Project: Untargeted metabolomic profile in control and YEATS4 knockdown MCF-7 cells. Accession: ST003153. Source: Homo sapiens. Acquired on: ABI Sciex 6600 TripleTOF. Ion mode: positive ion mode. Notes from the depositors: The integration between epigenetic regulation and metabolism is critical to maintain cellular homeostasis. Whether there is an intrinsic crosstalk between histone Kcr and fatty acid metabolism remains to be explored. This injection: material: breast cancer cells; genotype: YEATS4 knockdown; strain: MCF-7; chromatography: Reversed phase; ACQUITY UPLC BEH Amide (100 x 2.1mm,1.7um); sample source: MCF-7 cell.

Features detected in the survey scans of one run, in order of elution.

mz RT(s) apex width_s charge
194.088 176 4.4e3 3 -
577.543 176 2.8e3 3 -
91.056 176 1.7e3 3 -
609.083 176 2.7e3 8 1
436.300 176 2.5e3 4 1
476.294 176 1.7e3 3 -
713.097 177 7.8e3 7 -
711.101 177 6.1e3 7 1
499.076 177 6.1e3 7 -
715.095 177 5.9e3 7 -
660.091 177 5.4e3 7 1
658.094 177 5.1e3 7 -
501.074 177 4.9e3 7 -
497.079 177 4.8e3 7 -
605.088 177 4.7e3 7 -
607.085 177 4.4e3 7 -
717.090 177 3.0e3 8 -
263.153 177 2.7e3 3 -
444.074 177 2.3e3 7 -
549.510 177 2.3e3 7 -
503.070 177 2.2e3 8 -
664.085 177 1.9e3 8 -
552.084 177 1.8e3 8 1
164.062 178 2.7e3 7 -
222.087 178 7.4e3 3 -
174.082 178 5.6e3 2 -
176.079 178 4.4e3 3 -
204.075 178 2.5e3 3 -
224.074 179 2.2e3 14 1
245.104 180 2.1e3 5 1
109.061 180 1.1e4 3 -
247.153 180 4.6e3 4 1
184.097 180 3.4e3 3 -
487.126 180 3.4e3 3 -
105.036 180 3.0e3 3 -
289.169 180 2.2e3 3 -
188.077 180 2.1e3 5 -
190.114 182 3.5e3 3 -
491.380 182 2.2e3 3 -
102.130 182 1.8e3 3 -
